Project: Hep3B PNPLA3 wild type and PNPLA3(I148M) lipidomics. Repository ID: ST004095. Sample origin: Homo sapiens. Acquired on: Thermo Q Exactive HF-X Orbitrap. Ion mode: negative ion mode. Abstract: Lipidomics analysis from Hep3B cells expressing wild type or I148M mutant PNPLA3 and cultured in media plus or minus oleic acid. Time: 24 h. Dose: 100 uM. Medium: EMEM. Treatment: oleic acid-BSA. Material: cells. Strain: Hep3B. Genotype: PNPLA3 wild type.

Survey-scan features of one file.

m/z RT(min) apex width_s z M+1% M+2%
885.550 10.50 4.6e6 7 1 56 18
777.634 10.50 1.8e6 14 1 49 15
838.561 10.50 5.6e5 11 1 52 -
1458.150 10.50 4.0e5 10 1 96 45
788.546 10.51 2.0e6 18 1 49 -
753.544 10.51 5.7e5 11 1 46 -
909.551 10.51 4.1e5 8 - - -
849.566 10.53 6.8e5 8 - - -
909.508 10.53 5.9e5 9 1 46 -
903.492 10.53 4.0e5 10 1 44 -
709.647 10.54 3.6e6 13 1 47 13
745.611 10.54 3.2e6 21 - - -
841.522 10.54 2.1e6 12 1 59 15
725.642 10.54 1.4e6 26 - - -
1548.074 10.54 1.4e6 5 1 90 51
231.931 10.54 6.8e5 7 - - -
773.534 10.56 1.4e8 11 1 47 13
779.837 10.56 4.8e5 6 - - -
767.308 10.56 4.7e5 6 - - -
784.513 10.57 1.4e6 10 1 50 14
1476.100 10.58 1.9e6 6 1 84 40
871.535 10.58 1.8e6 6 1 59 19
750.507 10.58 1.3e6 8 1 46 17
214.400 10.58 4.0e5 13 - - -
738.509 10.60 1.4e6 11 1 41 -
747.567 10.63 1.1e8 10 1 46 12
687.544 10.63 7.6e6 10 1 41 10
1450.133 10.63 2.5e6 8 1 86 45
815.554 10.64 2.6e6 11 1 48 14
808.512 10.64 1.3e6 9 1 50 -
877.525 10.64 4.7e5 11 1 40 -
740.547 10.66 1.5e7 7 1 42 10
797.603 10.66 5.4e6 12 - - -
739.542 10.66 1.1e6 6 - - -
1443.113 10.66 4.5e5 6 1 87 47
799.610 10.67 8.6e5 11 - - -
810.529 10.69 1.0e6 9 1 47 -
814.560 10.69 4.9e5 25 - - -
580.495 10.70 3.7e6 10 1 36 8
648.482 10.73 3.0e6 10 1 42 9
850.561 10.75 1.4e7 11 1 53 15
777.634 10.75 9.9e5 5 1 47 15
659.514 10.78 2.6e6 5 1 41 9
747.610 10.78 4.7e5 10 - - -
773.534 10.79 1.9e7 7 1 46 12
729.616 10.79 5.7e6 18 1 52 14
782.638 10.81 5.3e6 11 1 46 16
796.515 10.81 4.5e5 9 - - -
799.550 10.82 1.6e7 7 1 50 14
248.960 10.82 5.8e6 9 1 5 -
738.509 10.82 1.6e6 7 1 40 12
761.533 10.82 1.0e6 7 - - -
733.503 10.82 7.1e5 7 1 34 -
365.342 10.82 6.8e5 5 1 22 -
563.228 10.82 6.3e5 7 1 27 44
561.227 10.82 4.7e5 7 - - -
560.228 10.82 4.4e5 7 - - -
505.351 10.82 4.1e5 8 1 36 -
750.530 10.84 2.8e7 14 1 43 12
759.519 10.84 1.3e6 5 1 43 -
712.493 10.84 8.0e5 7 1 46 16
726.509 10.84 7.7e5 6 1 35 13
1456.058 10.84 4.3e5 7 1 74 35
744.564 10.85 7.6e6 5 1 45 12
698.558 10.85 1.0e6 5 1 44 12
797.536 10.85 4.4e5 6 1 55 -
762.508 10.87 6.4e7 11 1 48 13
830.496 10.87 1.1e6 10 - - -
818.518 10.87 8.1e5 13 1 49 14
876.576 10.88 6.4e6 12 1 55 18
812.551 10.88 1.5e6 5 1 51 -
813.598 10.90 1.6e6 4 1 53 -
1468.038 10.90 6.2e5 7 1 84 52
793.630 10.90 4.5e5 6 - - -
831.499 10.91 6.6e5 9 - - -
1526.023 10.92 4.1e5 6 1 82 -
1494.054 10.96 9.6e5 7 1 94 43
1552.036 10.96 4.0e5 6 1 86 50
1482.075 10.97 4.2e5 8 1 107 54
773.582 10.98 4.8e6 9 1 43 12
856.512 11.00 1.3e6 7 1 61 14
662.477 11.00 6.4e5 6 1 39 -
788.524 11.03 9.6e7 8 1 53 14
1520.069 11.03 2.2e6 7 1 94 52
885.550 11.03 1.6e6 6 1 46 15
776.611 11.03 8.1e5 16 - - -
1578.054 11.03 7.5e5 6 1 102 60
1546.084 11.04 5.4e5 6 1 73 51
909.549 11.06 4.5e6 5 1 49 19
776.545 11.12 1.4e8 17 1 46 12
826.561 11.12 4.7e7 10 1 52 15
716.523 11.12 3.9e6 21 1 51 13
1508.090 11.13 2.5e6 12 1 98 45
844.533 11.13 2.2e6 18 1 49 15
1558.106 11.13 1.6e6 9 1 95 58
906.503 11.13 4.1e5 18 - - -
1534.106 11.14 1.7e6 13 1 89 45
894.548 11.14 6.6e5 10 1 51 -
776.152 11.14 5.1e5 10 3 152 -
770.282 11.16 4.4e5 17 - - -
782.885 11.16 4.3e5 17 - - -
1585.125 11.17 8.8e5 11 1 54 -
688.493 11.19 9.4e6 10 1 42 10
806.573 11.20 4.7e5 17 - - -
1584.122 11.22 1.0e6 12 - - -
852.576 11.23 2.5e7 11 1 51 16
787.550 11.23 1.3e6 10 1 33 -
734.498 11.23 8.7e5 10 1 43 -
860.546 11.23 6.2e5 9 - - -
837.541 11.23 5.9e5 17 - - -
803.564 11.25 3.4e7 26 - - -
870.549 11.25 1.1e6 19 1 57 -
1610.136 11.25 4.5e5 12 1 90 46
802.649 11.25 4.3e5 18 - - -
834.530 11.26 1.6e7 10 1 58 16
743.543 11.26 7.0e5 19 1 30 -
1546.083 11.26 4.1e5 9 1 95 -
861.550 11.27 1.9e7 7 1 52 16
749.582 11.29 4.4e6 10 1 50 13
1470.052 11.29 7.8e5 10 1 84 72
802.561 11.30 6.8e7 25 - - -
840.554 11.30 6.1e5 8 1 68 -
738.509 11.32 1.1e8 7 1 46 12
804.567 11.32 9.7e6 25 1 23 -
1496.069 11.32 2.0e6 7 1 80 35
568.495 11.32 1.8e6 7 1 47 9
806.497 11.32 1.2e6 7 1 53 17
878.592 11.32 1.2e6 13 1 57 -
1478.022 11.32 7.9e5 5 1 101 50
636.482 11.32 7.2e5 6 1 52 -
1504.039 11.33 1.1e6 6 1 108 51
1561.122 11.33 5.8e5 18 - - -
760.514 11.35 1.3e7 11 1 43 13
721.503 11.38 4.3e6 7 1 38 12
911.566 11.38 3.7e6 5 1 57 17
1522.085 11.38 1.5e6 12 1 111 61
214.399 11.38 6.1e5 22 - - -
231.931 11.39 1.9e6 9 - - -
953.538 11.39 1.3e6 7 1 39 -
833.515 11.39 1.1e6 10 - - -
1643.110 11.39 9.5e5 6 1 95 41
885.551 11.40 1.5e8 6 1 53 17
1772.102 11.40 7.3e5 4 1 123 -
770.719 11.40 5.9e5 9 - - -
893.277 11.40 5.6e5 4 - - -
758.404 11.40 5.4e5 8 - - -
877.924 11.40 5.3e5 4 - - -
1530.053 11.42 3.0e6 6 1 86 41
1651.081 11.42 2.7e6 6 1 100 54
764.524 11.43 1.8e8 10 1 47 13
832.511 11.45 2.0e6 11 - - -
1513.049 11.45 6.8e5 7 1 77 56
214.395 11.45 5.2e5 5 - - -
747.519 11.46 4.7e7 10 1 44 12
1548.101 11.49 6.2e5 6 1 90 -
786.530 11.51 9.3e6 11 1 47 -
790.539 11.52 1.5e7 7 1 51 15
828.577 11.54 2.5e7 14 1 51 15
714.509 11.55 2.0e7 12 1 44 12
761.580 11.55 1.6e6 13 1 44 15
896.564 11.55 5.9e5 13 1 64 -
782.496 11.57 5.2e5 11 1 42 -
861.550 11.59 1.5e6 7 1 52 20
773.534 11.63 2.1e7 8 1 48 14
810.530 11.64 2.7e7 9 1 51 14
740.524 11.65 5.3e7 9 1 46 12
808.512 11.67 1.2e6 9 1 57 -
746.514 11.70 2.2e6 7 - - -
836.545 11.71 6.9e6 10 1 49 15
726.509 11.71 4.3e5 7 1 40 -
840.577 11.71 4.0e5 14 1 57 -
764.546 11.75 4.0e6 10 1 46 12
797.536 11.75 1.7e6 8 1 47 14
772.529 11.77 9.8e5 10 - - -
866.595 11.77 6.0e5 13 - - -
873.550 11.79 7.1e5 7 1 60 -
797.605 11.80 3.8e7 13 1 47 13
796.599 11.80 2.3e6 13 - - -
752.524 11.81 1.8e6 10 1 46 11
865.592 11.81 1.2e6 11 - - -
878.592 11.83 1.2e6 16 1 58 20
737.584 11.83 8.4e5 11 1 48 -
824.546 11.83 4.1e5 14 1 55 -
790.562 11.87 1.7e7 15 1 46 13
852.577 11.87 3.7e6 14 1 53 -
1096.700 11.87 8.6e5 8 1 63 29
858.550 11.87 5.6e5 13 - - -
582.511 11.89 4.6e5 7 1 36 -
709.552 11.92 3.5e6 8 1 42 11
854.592 11.96 6.8e6 17 1 49 17
775.550 11.96 4.4e6 10 - - -
740.524 11.97 1.1e7 10 1 48 -
801.566 11.99 5.9e6 9 - - -
702.509 11.99 2.8e6 10 1 41 11
818.584 11.99 1.1e6 19 1 22 5
764.524 12.00 2.7e7 8 1 49 -
816.577 12.00 7.9e6 19 - - -
887.566 12.02 1.2e7 6 1 52 17
832.511 12.03 8.9e5 9 1 51 -
817.580 12.05 3.9e6 19 - - -
911.566 12.05 1.3e6 6 1 52 27
766.539 12.09 2.4e7 9 1 45 12
835.531 12.09 5.5e5 10 - - -
728.524 12.10 6.2e6 9 1 45 12
722.514 12.12 1.4e6 7 1 42 12
840.576 12.12 7.3e5 16 1 54 -
582.511 12.16 3.8e7 7 1 40 8
536.505 12.16 3.6e6 7 1 38 7
599.501 12.16 9.7e5 9 1 42 11
650.498 12.18 1.8e7 8 1 40 9
752.524 12.18 1.3e7 7 1 46 12
778.539 12.18 2.7e6 10 1 50 14
572.482 12.18 1.7e6 9 1 41 30
820.512 12.18 4.8e5 8 1 58 15
696.488 12.18 4.0e5 8 1 44 -
748.530 12.21 2.0e6 10 1 48 -
774.529 12.22 1.1e6 14 1 43 -
812.545 12.26 7.4e6 11 1 50 16
836.545 12.26 1.6e6 11 1 47 24
899.566 12.26 1.0e6 6 1 53 19
248.960 12.31 2.8e6 13 - - -
761.536 12.32 4.9e5 13 1 41 10
842.594 12.37 7.6e5 18 - - -
687.497 12.38 7.7e5 13 1 41 11
793.629 12.38 7.0e5 34 1 52 14
813.598 12.40 1.5e6 36 1 55 -
838.598 12.41 4.4e5 11 1 59 -
904.608 12.44 1.4e6 6 1 61 -
843.589 12.44 1.0e6 8 1 46 15
713.513 12.44 6.3e5 11 - - -
775.598 12.46 2.3e7 7 1 47 12
878.592 12.46 5.3e6 6 1 51 -
676.514 12.46 1.7e6 6 1 38 10
715.575 12.46 1.2e6 7 1 43 12
880.607 12.47 4.7e6 7 1 47 16
608.526 12.47 2.6e6 7 1 38 9
846.549 12.47 2.1e6 6 1 48 -
913.581 12.47 1.7e6 6 1 49 19
1509.157 12.47 4.7e5 4 1 86 -
1512.120 12.49 1.4e6 4 1 80 37
778.561 12.50 1.1e8 7 1 46 13
740.524 12.50 3.3e6 8 1 44 -
718.540 12.50 2.7e6 6 1 45 12
1535.173 12.50 4.7e5 8 1 130 -
1538.137 12.52 5.1e6 7 1 99 49
906.623 12.53 1.2e6 9 1 54 -
811.262 12.54 1.1e6 10 - - -
797.972 12.54 1.1e6 11 - - -
794.550 12.54 8.2e5 13 1 50 38
812.279 12.54 5.9e5 11 - - -
798.963 12.54 5.5e5 11 - - -
887.566 12.56 3.6e6 6 1 51 -
811.311 12.56 5.2e5 10 - - -
797.927 12.56 5.1e5 9 - - -
804.577 12.57 4.2e8 11 1 48 13
1564.153 12.57 1.8e7 8 1 99 47
744.556 12.57 8.9e6 11 1 45 14
872.564 12.57 5.3e6 14 1 57 14
804.152 12.57 1.5e6 10 3 191 -
793.557 12.57 1.5e6 15 - - -
934.536 12.57 9.7e5 10 1 41 -
805.166 12.57 7.9e5 10 - - -
201.143 12.57 7.4e5 13 - - -
201.150 12.57 7.0e5 11 - - -
1632.140 12.57 7.0e5 9 1 107 -
201.395 12.57 4.3e5 13 - - -
201.400 12.57 4.0e5 13 - - -
816.554 12.59 6.7e6 7 1 52 -
767.544 12.59 2.5e6 16 - - -
805.491 12.59 1.2e6 13 2 64 -
804.181 12.59 7.9e5 9 2 135 -
1526.113 12.59 4.3e5 4 1 66 -
805.984 12.60 4.8e5 10 - - -
1550.117 12.62 1.5e6 7 1 84 65
214.395 12.62 7.9e5 28 - - -
806.018 12.62 5.2e5 11 - - -
804.437 12.62 4.6e5 15 - - -
821.568 12.63 4.3e5 15 - - -
790.540 12.65 3.6e7 8 1 50 15
1590.168 12.66 7.2e6 12 1 101 52
1576.132 12.66 6.7e5 9 1 98 57
837.607 12.66 5.8e5 12 - - -
823.665 12.66 5.2e5 12 - - -
875.571 12.66 4.3e5 10 - - -
690.509 12.67 1.4e6 8 1 54 -
754.540 12.69 5.2e5 17 1 71 -
831.503 12.70 6.5e5 15 - - -
937.611 12.70 6.2e5 7 - - -
207.648 12.70 4.3e5 15 - - -
830.592 12.72 2.1e8 13 1 49 14
830.156 12.72 7.1e5 12 3 181 -
1616.183 12.73 4.4e6 10 1 100 52
770.571 12.73 3.7e6 13 1 47 -
898.580 12.73 3.5e6 14 1 52 16
889.582 12.75 1.5e6 9 1 60 21
838.561 12.75 1.1e6 10 1 54 -
831.015 12.75 5.1e5 10 - - -
801.614 12.76 1.8e6 10 1 42 -
960.551 12.76 4.4e5 15 - - -
818.571 12.77 2.1e6 9 1 53 23
584.526 12.77 5.0e5 8 1 55 -
863.566 12.79 7.5e6 6 1 50 16
1476.100 12.79 1.1e6 10 1 86 41
716.524 12.82 7.7e7 9 1 41 11
1502.116 12.82 2.9e6 11 1 92 40
784.512 12.82 1.2e6 10 1 51 -
880.607 12.83 1.7e6 23 1 55 27
1460.070 12.85 1.2e6 7 1 88 49
1528.132 12.89 3.3e6 10 1 92 49
901.580 12.89 7.1e5 7 1 56 -
810.527 12.91 4.8e6 8 1 49 17
762.530 12.91 1.1e6 9 1 40 -
856.527 12.91 4.2e5 7 1 61 -
1508.068 12.91 4.2e5 7 1 92 -
742.540 12.92 2.6e8 8 1 46 13
854.592 12.92 7.3e6 16 1 53 -
1486.085 12.92 5.1e6 6 1 96 43
736.680 12.92 7.9e5 6 - - -
748.469 12.92 7.6e5 6 - - -
872.499 12.92 7.1e5 9 1 67 -
792.555 12.98 2.1e7 8 1 50 14
1510.085 12.98 2.4e6 8 1 83 46
1095.853 12.98 6.1e5 13 1 77 -
1027.866 12.99 4.5e6 8 1 68 23
1560.100 12.99 7.0e5 9 1 87 48
749.534 13.02 1.7e6 8 1 48 19
889.583 13.02 1.0e6 10 1 55 -
760.398 13.02 7.6e5 8 - - -
766.385 13.02 4.7e5 5 3 70 -
1576.132 13.02 4.2e5 7 1 60 -
1552.132 13.04 1.3e6 11 1 104 61
1526.117 13.04 1.0e6 9 1 103 -
766.922 13.04 9.5e5 8 1 52 -
214.391 13.04 4.5e5 7 - - -
880.524 13.04 4.1e5 11 1 70 -
766.540 13.05 2.8e8 8 1 48 13
1534.085 13.05 7.2e6 6 1 94 52
834.527 13.05 5.6e6 9 1 51 15
1007.898 13.05 1.1e6 8 1 71 32
1556.074 13.05 9.1e5 7 1 87 44
766.139 13.05 7.9e5 5 1 48 -
788.545 13.06 1.3e7 13 1 46 14
818.568 13.06 1.1e6 5 1 66 23
596.526 13.06 1.0e6 8 1 45 -
725.642 13.06 9.0e5 22 1 49 -
896.497 13.06 9.0e5 11 1 47 -
581.526 13.06 8.2e5 19 - - -
730.619 13.06 6.3e5 24 - - -
915.596 13.06 5.8e5 7 1 60 -
772.757 13.08 7.9e5 8 - - -
801.565 13.08 6.1e5 8 - - -
584.526 13.09 6.1e5 6 1 48 -
902.516 13.09 4.0e5 10 1 54 -
860.542 13.12 5.2e5 8 1 54 24
775.550 13.15 5.5e6 10 1 51 15
856.607 13.17 3.2e6 49 1 52 17
777.613 13.17 7.0e5 13 1 50 -
814.561 13.21 1.1e6 26 1 53 18
742.540 13.27 3.1e7 8 1 45 12
730.540 13.29 1.4e6 11 1 45 13
811.531 13.29 7.5e5 10 - - -
813.598 13.31 1.6e6 18 - - -
1480.889 13.31 5.4e5 6 1 86 40
797.604 13.36 9.3e5 23 1 54 14
814.602 13.36 8.0e5 19 - - -
889.582 13.37 7.5e6 6 1 53 16
793.629 13.37 6.7e5 16 1 50 14
1277.810 13.40 1.1e6 7 1 76 32
774.545 13.42 1.9e6 8 - - -
754.540 13.42 1.4e6 8 1 41 -
1150.747 13.45 4.8e5 8 1 65 24
789.614 13.49 6.6e5 16 1 47 15
780.556 13.51 9.0e5 8 1 49 14
792.579 13.55 1.4e6 10 1 49 -
1124.732 13.55 8.0e5 8 1 70 28
756.556 13.63 2.5e6 10 1 48 15
794.570 13.63 2.1e6 9 1 44 14
818.593 13.66 5.9e6 22 1 49 14
792.556 13.66 3.0e6 7 1 52 -
844.608 13.66 2.1e6 18 1 53 -
730.540 13.67 5.4e6 9 1 48 12
882.623 13.67 7.7e5 20 1 59 17
700.529 13.67 7.7e5 10 1 46 -
768.556 13.69 2.0e7 8 1 48 13
836.543 13.69 1.3e6 8 1 45 -
1176.763 13.69 7.2e5 7 1 65 24
726.546 13.72 4.3e5 11 1 44 13
248.960 13.79 4.8e6 54 1 5 -
1261.815 13.81 7.4e5 6 1 71 31
750.545 13.84 2.0e6 8 1 49 13
888.625 13.87 7.5e5 7 1 58 21
780.556 13.88 2.4e6 7 1 49 16
1150.747 13.90 6.8e5 7 1 73 25
678.529 13.91 4.4e6 7 1 43 11
610.542 13.93 6.1e6 6 1 38 9
600.513 13.93 4.3e5 6 1 40 29
564.536 13.93 4.3e5 6 1 44 7
790.597 13.96 9.7e5 26 1 48 -
1235.800 14.03 9.6e5 6 1 79 29
226.978 14.08 4.3e5 23 - - -
